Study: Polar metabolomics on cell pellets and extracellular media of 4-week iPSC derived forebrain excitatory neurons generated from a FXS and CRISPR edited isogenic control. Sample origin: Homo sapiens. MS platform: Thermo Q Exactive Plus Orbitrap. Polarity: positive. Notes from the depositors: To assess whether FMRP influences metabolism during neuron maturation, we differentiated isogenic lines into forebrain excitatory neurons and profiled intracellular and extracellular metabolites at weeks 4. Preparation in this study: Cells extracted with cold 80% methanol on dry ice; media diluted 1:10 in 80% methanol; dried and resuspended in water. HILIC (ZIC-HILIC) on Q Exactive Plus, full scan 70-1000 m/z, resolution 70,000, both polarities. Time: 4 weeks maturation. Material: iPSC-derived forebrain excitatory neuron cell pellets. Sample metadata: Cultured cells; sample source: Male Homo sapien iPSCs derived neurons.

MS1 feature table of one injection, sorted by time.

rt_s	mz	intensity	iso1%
496	116.144	3.6e5	-
496	172.060	2.6e5	-
496	201.160	2.5e5	-
496	210.196	2.2e5	-
496	122.072	1.9e5	-
496	91.055	1.3e5	-
496	182.165	1.2e5	-
498	148.054	4.6e5	-
498	184.054	3.7e5	-
498	284.032	3.6e5	-
498	202.180	2.9e5	-
498	194.084	2.8e5	-
498	182.092	2.3e5	-
498	535.121	1.7e5	-
498	105.077	1.6e5	-
499	473.120	7.7e5	17
499	130.086	2.3e5	-
499	246.181	2.2e5	-
499	157.083	1.7e5	-
499	189.087	1.5e5	-
499	145.097	1.3e5	-
501	102.128	9.3e5	-
501	167.154	4.7e5	-
501	142.123	3.9e5	-
501	82.066	2.9e5	-
501	310.095	2.4e5	-
501	104.061	2.1e5	-
501	361.183	1.9e5	-
501	104.077	1.7e5	-
501	216.232	1.2e5	-
502	80.050	8.3e5	-
502	105.068	3.9e5	-
502	227.114	2.2e5	-
502	200.184	1.5e5	-
502	190.108	1.5e5	-
502	89.049	1.5e5	-
503	491.157	4.3e5	-
503	187.126	3.3e5	-
503	277.199	1.9e5	-
503	353.096	1.7e5	-
505	291.640	3.1e5	-
505	79.042	2.9e5	-
505	449.088	2.1e5	-
506	148.054	7.0e5	-
506	118.056	6.4e5	-
506	127.087	4.9e5	-
506	325.179	3.9e5	-
506	315.158	3.7e5	-
506	133.105	2.6e5	-
506	104.078	2.6e5	-
506	129.102	2.0e5	-
506	148.073	2.0e5	-
506	148.003	1.7e5	-
508	179.049	3.7e5	-
509	118.057	8.6e5	-
509	421.111	7.0e5	-
509	238.045	7.0e5	-
509	405.182	6.2e5	-
509	339.169	3.7e5	-
510	72.056	5.8e5	-
510	153.077	3.9e5	-
510	73.040	3.8e5	-
512	100.051	9.5e5	-
512	306.130	8.5e5	-
512	184.094	7.9e5	-
513	131.034	4.3e5	-
513	85.029	4.0e5	-
513	163.076	2.3e5	-
513	71.073	1.9e5	-
515	176.055	6.6e5	-
515	149.058	5.0e5	-
515	396.164	3.5e5	-
516	72.056	4.8e5	-
516	249.108	4.0e5	-
516	91.784	2.5e5	-
516	381.103	2.3e5	-
519	158.045	3.9e5	-
519	157.061	2.6e5	-
520	140.011	8.4e5	-
520	184.156	8.0e5	-
520	183.995	7.1e5	-
520	582.210	3.2e5	-
522	184.053	6.7e5	-
523	74.024	4.9e5	-
523	400.148	4.6e5	-
523	176.103	4.2e5	-
523	263.050	2.9e5	-
523	264.054	2.4e5	-
523	345.034	1.6e5	-
523	91.030	1.3e5	-
525	284.053	3.0e5	-
525	185.092	2.9e5	-
525	159.077	2.8e5	-
525	284.033	1.9e5	-
525	252.144	1.7e5	-
525	600.157	1.7e5	-
526	417.091	6.6e5	-
526	455.076	2.3e5	-
526	439.073	2.1e5	-
526	401.140	1.4e5	-
526	97.085	9.1e4	-
527	302.064	3.2e5	-
527	115.089	1.2e5	-
527	168.066	1.1e5	-
527	118.065	1.0e5	-
529	315.143	3.4e5	-
529	250.093	1.7e5	-
529	259.113	1.4e5	-
529	377.185	1.1e5	-
530	241.130	4.2e5	-
530	336.140	3.9e5	-
530	628.126	2.5e5	-
530	340.028	1.8e5	-
530	358.122	1.7e5	-
530	119.090	1.3e5	-
530	89.108	1.2e5	-
530	146.093	9.9e4	-
530	202.108	7.4e4	-
532	93.045	2.2e5	-
532	138.103	1.8e5	-
532	124.041	1.3e5	-
532	511.097	1.2e5	-
532	639.072	1.2e5	-
532	184.108	1.0e5	-
533	96.081	7.0e5	-
533	250.051	9.6e4	-
533	157.170	7.9e4	-
533	446.064	6.4e4	-
535	87.092	6.5e5	-
535	70.066	4.7e5	-
535	245.061	1.1e5	-
535	312.002	1.0e5	-
535	505.027	8.2e4	-
535	405.009	5.9e4	-
536	234.025	7.8e5	-
536	205.082	2.3e5	-
536	237.996	1.8e5	-
536	378.071	1.5e5	-
536	360.061	1.1e5	-
536	124.076	4.6e4	-
536	127.123	4.5e4	-
538	216.014	7.3e5	-
538	445.061	6.6e5	-
538	112.051	5.6e5	-
538	290.020	4.5e5	-
538	172.072	3.2e5	-
538	483.045	1.5e5	-
538	275.039	1.4e5	-
538	700.150	9.6e4	-
538	133.074	8.4e4	-
538	155.107	8.0e4	-
538	417.376	7.5e4	-
538	176.092	7.2e4	-
538	147.113	6.1e4	-
538	467.043	5.9e4	-
539	213.040	5.0e5	-
539	634.115	3.8e5	-
539	195.016	2.6e5	-
539	194.033	2.4e5	-
539	656.097	2.3e5	-
539	136.048	2.0e5	-
539	280.169	1.5e5	-
539	249.999	1.3e5	-
539	343.112	1.1e5	-
539	264.040	1.1e5	-
539	268.177	1.0e5	-
539	845.149	9.0e4	-
539	106.053	8.2e4	-
539	165.112	7.5e4	-
539	867.129	7.2e4	-
539	400.244	7.2e4	-
539	122.996	7.1e4	-
539	111.044	6.1e4	-
539	257.042	5.8e4	-
539	313.176	5.3e4	-
539	133.076	5.2e4	-
540	245.113	7.9e5	12
540	204.087	3.6e5	-
540	343.164	2.8e5	-
540	227.223	2.5e5	-
540	325.102	2.2e5	-
540	353.185	1.6e5	-
540	325.154	9.2e4	-
540	270.148	6.4e4	-
542	608.088	3.8e5	24
542	564.098	2.0e5	-
542	156.070	1.5e5	-
542	335.175	1.3e5	-
542	257.153	1.3e5	-
542	274.092	1.1e5	-
542	239.031	1.1e5	-
542	586.080	9.1e4	-
542	775.134	7.2e4	-
542	292.103	7.2e4	-
542	141.051	5.4e4	-
542	269.169	5.2e4	-
542	186.961	4.1e4	-
543	87.092	7.3e5	-
543	615.155	2.9e5	28
543	211.084	2.3e5	-
543	138.055	1.8e5	-
543	325.092	1.6e5	-
543	456.201	7.3e4	-
543	442.185	5.6e4	-
543	244.098	4.6e4	-
543	215.158	4.4e4	-
543	184.155	4.3e4	-
543	208.170	4.2e4	-
545	324.059	5.1e5	12
545	227.125	3.7e5	-
545	375.044	3.4e5	-
545	191.066	2.1e5	-
545	115.064	1.8e5	-
545	260.053	1.5e5	-
545	234.077	1.4e5	-
545	413.029	1.1e5	-
545	498.219	1.1e5	-
545	397.026	8.9e4	-
545	407.166	8.9e4	-
545	198.124	7.9e4	-
546	365.105	1.7e5	-
546	262.103	1.4e5	-
546	279.686	1.3e5	-
546	494.081	9.1e4	-
546	241.986	6.8e4	-
546	246.049	6.4e4	-
546	204.134	6.2e4	-
546	82.053	5.6e4	-
548	347.074	8.8e4	-
548	111.069	5.8e4	-
548	205.022	5.4e4	-
549	185.990	2.0e5	-
549	220.004	1.9e5	-
549	184.067	1.7e5	-
549	235.093	1.6e5	-
549	178.059	8.8e4	-
549	276.119	8.7e4	-
549	364.994	5.8e4	-
551	100.113	8.9e5	-
551	90.092	8.3e5	-
551	231.098	7.5e5	-
551	343.012	2.0e5	-
551	327.009	1.8e5	-
551	168.077	9.1e4	-
551	283.967	8.6e4	-
551	169.097	7.9e4	-
551	488.003	7.6e4	-
551	187.071	6.8e4	-
551	353.114	5.9e4	-
552	305.027	5.2e5	-
552	205.035	2.0e5	-
552	120.966	1.4e5	-
552	444.960	1.3e5	-
552	292.114	1.3e5	-
552	321.952	1.1e5	-
552	388.181	1.0e5	-
552	142.020	7.7e4	-
552	161.993	6.4e4	-
552	126.128	6.3e4	-
552	468.028	5.4e4	-
552	402.992	4.6e4	-
553	87.092	7.4e5	-
553	277.139	6.4e5	13
553	137.046	6.7e4	-
553	500.968	6.3e4	-
553	453.343	5.3e4	-
553	326.280	4.5e4	-
553	365.207	3.9e4	-
555	424.064	3.7e5	-
555	422.978	2.5e5	-
555	299.970	2.4e5	-
555	446.047	1.5e5	-
555	232.101	1.1e5	-
555	466.021	9.6e4	-
555	349.054	7.7e4	-
555	179.982	6.3e4	-
555	148.087	5.3e4	-
555	167.090	4.2e4	-
556	144.982	7.7e5	-
556	147.076	7.4e5	-
556	199.108	1.2e5	-
556	400.976	6.7e4	-
556	284.961	4.8e4	-
556	182.081	3.9e4	-
558	159.149	1.4e5	-
558	589.029	1.0e5	-
558	565.084	1.0e5	-
558	687.005	5.6e4	-
558	152.107	4.8e4	-
558	223.169	4.2e4	-
558	84.056	4.2e4	-
559	545.987	2.0e5	-
559	401.918	9.8e4	-
559	457.926	7.0e4	-
559	143.024	5.9e4	-
559	232.140	4.8e4	-
561	502.945	2.8e5	-
561	268.103	2.5e5	-
561	524.927	1.1e5	-
561	159.100	4.5e4	-
561	309.973	3.7e4	-
562	144.982	8.1e5	6
562	87.092	6.8e5	-
562	379.936	3.6e5	-
562	221.077	9.2e4	-
562	243.098	6.2e4	-
562	599.835	5.5e4	-
562	244.033	5.1e4	-
562	191.180	5.0e4	-
562	418.112	4.6e4	-
562	81.070	4.5e4	-
562	173.165	3.7e4	-
564	459.903	4.7e5	9
564	206.104	1.8e5	-
564	519.869	7.9e4	-
564	293.098	7.7e4	-
564	248.088	7.4e4	-
564	348.070	5.7e4	-
564	75.094	5.4e4	-
564	234.185	5.4e4	-
564	329.661	4.7e4	-
564	212.165	4.1e4	-
564	164.092	3.9e4	-
564	482.945	3.6e4	-
565	481.885	2.4e5	-
565	373.911	5.7e4	-
565	121.069	5.6e4	-
565	439.903	5.2e4	-
565	228.171	4.7e4	-
565	173.092	4.2e4	-
565	121.076	3.6e4	-
565	121.065	2.9e4	-
566	416.860	4.6e5	-
566	140.011	1.2e5	-
566	649.022	7.4e4	-
566	476.827	4.7e4	-
566	205.004	4.6e4	-
566	167.093	3.9e4	-
566	203.184	3.4e4	-
568	336.894	3.3e5	-
568	438.842	2.2e5	-
568	357.934	1.6e5	-
568	209.059	1.4e5	-
568	181.097	6.3e4	-
568	132.056	5.3e4	-
568	178.036	4.4e4	-
568	200.237	4.1e4	-
568	83.050	3.5e4	-
569	144.982	7.7e5	-
569	335.074	3.0e5	-
569	338.076	2.7e5	-
569	98.985	1.6e5	-
569	155.010	9.0e4	-
569	239.070	8.5e4	-
569	396.861	8.3e4	-
569	461.918	8.1e4	-
569	74.095	7.1e4	-
569	256.928	7.0e4	-
569	433.887	6.4e4	-
569	279.101	5.9e4	-
569	174.113	5.6e4	-
569	198.097	4.5e4	-
569	192.138	3.7e4	-
571	276.155	2.7e5	-
571	358.876	1.0e5	-
571	290.146	6.6e4	-
571	154.098	6.0e4	-
571	137.082	5.6e4	-
571	286.238	4.6e4	-
571	498.809	4.2e4	-
571	71.069	3.9e4	-
572	88.022	5.3e5	-
572	233.113	8.4e4	-
572	638.928	6.4e4	-
572	154.123	5.2e4	-
572	108.045	4.7e4	-
572	244.067	4.3e4	-
572	240.142	3.8e4	-
574	134.027	3.9e5	-
574	319.072	3.5e5	-
574	267.065	2.3e5	-
574	155.118	1.5e5	-
574	376.971	1.3e5	-
574	168.102	6.2e4	-
574	224.073	5.9e4	-
574	286.310	5.3e4	-
574	198.124	5.2e4	-
574	318.129	5.2e4	-
574	259.113	4.4e4	-
574	127.062	4.1e4	-
575	104.071	7.4e5	6
575	245.057	4.6e5	-
575	172.144	4.2e5	-
575	278.994	2.3e5	-
575	414.884	1.4e5	-
575	322.016	1.2e5	-
575	569.219	1.1e5	-
575	160.043	9.6e4	-
575	259.190	6.9e4	-
575	304.162	6.6e4	-
